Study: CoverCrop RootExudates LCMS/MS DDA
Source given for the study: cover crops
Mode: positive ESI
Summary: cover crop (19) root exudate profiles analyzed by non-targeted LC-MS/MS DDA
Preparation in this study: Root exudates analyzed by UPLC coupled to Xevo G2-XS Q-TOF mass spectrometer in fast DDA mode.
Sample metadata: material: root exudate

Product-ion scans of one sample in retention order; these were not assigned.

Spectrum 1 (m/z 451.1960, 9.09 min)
100.112|137 113.096|161 233.078|141 247.093|145
281.147|226 323.113|149 325.158|194 361.181|318
367.145|347 367.163|230 368.303|145 369.144|171
369.158|187 391.176|165 391.197|999 391.217|242
392.215|149 393.315|145 411.222|259 421.196|265
421.211|355 451.195|157

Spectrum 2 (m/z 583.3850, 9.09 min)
101.062|999 102.019|39 102.067|54 159.104|39
171.033|39 173.105|156 181.059|58 187.114|39
217.063|69 226.945|50 280.182|43 289.142|74
305.106|71 356.245|50 358.258|43 367.146|45
436.257|43 463.234|58 498.252|52 521.284|43
537.179|41 563.327|46

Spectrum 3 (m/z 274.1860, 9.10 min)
88.076|469 117.072|999 121.028|337 133.064|493
145.111|481 147.087|710 151.049|530 158.161|397
159.010|397 160.117|325 161.105|325 172.109|361
173.094|481 176.115|662 200.158|421 207.115|349
211.156|554 230.100|325 232.134|337 233.217|337
246.197|650 260.143|481

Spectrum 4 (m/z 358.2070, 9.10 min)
113.062|297 124.995|327 134.046|396 149.100|376
164.001|416 176.151|327 187.099|316 195.186|396
203.064|307 216.098|435 256.170|277 276.111|316
276.172|465 277.260|396 289.191|584 302.174|742
311.227|297 312.306|999 317.190|860 318.238|732
340.300|465 341.271|356

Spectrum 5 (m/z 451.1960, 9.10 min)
97.096|136 122.946|182 133.087|129 143.104|117
151.068|133 211.125|148 219.919|152 265.088|136
269.112|133 301.163|326 323.198|136 331.161|144
361.184|932 362.195|220 369.155|167 390.328|136
391.194|999 407.127|144 407.345|182 411.220|659
411.264|170 421.212|621

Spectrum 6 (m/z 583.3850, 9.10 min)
101.061|999 101.101|115 133.061|45 157.087|50
159.107|86 199.112|47 244.178|57 254.218|58
264.161|40 333.136|71 353.103|99 357.205|39
395.022|95 402.909|42 404.427|57 433.162|60
438.720|42 483.123|47 486.243|146 513.277|61
570.310|82 583.388|83

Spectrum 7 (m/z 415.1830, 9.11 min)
93.072|240 109.059|217 135.088|604 150.034|217
157.015|256 166.099|201 181.080|364 188.943|201
201.126|209 238.058|999 260.904|201 287.088|201
293.823|287 299.062|310 318.244|403 322.025|201
334.281|418 357.136|287 359.204|240 374.273|217
397.231|225 397.370|248

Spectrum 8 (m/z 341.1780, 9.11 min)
123.107|305 126.104|273 166.134|337 171.088|337
183.118|295 198.136|315 221.121|326 222.082|368
253.073|295 260.228|305 265.163|284 268.268|347
285.112|273 286.251|284 296.294|547 298.248|326
301.075|999 301.187|494 301.208|295 323.173|347
324.190|421 325.182|315

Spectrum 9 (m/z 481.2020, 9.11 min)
208.075|127 212.145|174 231.024|140 257.124|229
301.168|178 324.099|127 331.181|241 359.183|127
361.185|999 362.205|144 390.235|131 391.175|157
391.189|589 391.205|832 392.193|165 421.187|220
421.208|275 422.126|140 440.227|182 451.207|785
451.226|844 463.395|254

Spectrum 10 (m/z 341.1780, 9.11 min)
95.081|731 99.046|464 110.064|446 116.067|428
163.129|464 165.020|410 177.099|606 220.107|446
230.126|410 236.087|446 242.199|981 257.262|410
286.138|642 296.051|589 296.203|410 298.220|535
299.266|410 300.183|589 300.219|874 300.253|482
324.272|999 326.070|464

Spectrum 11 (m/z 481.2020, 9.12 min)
79.056|320 115.074|327 203.064|441 232.184|249
269.151|356 301.158|263 301.177|249 310.083|277
313.207|263 331.182|377 357.159|424 361.193|356
391.190|768 400.109|263 421.185|242 421.198|402
421.220|611 422.222|999 441.217|405 441.257|256
451.214|967 451.239|313

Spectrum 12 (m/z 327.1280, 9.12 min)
83.093|360 107.049|324 115.057|281 119.090|238
145.099|303 149.140|238 187.088|490 192.092|310
209.134|310 215.019|223 221.103|368 233.046|223
245.081|483 273.198|332 277.121|288 285.245|238
286.206|389 310.169|259 310.251|420 310.265|252
310.311|999 310.329|223
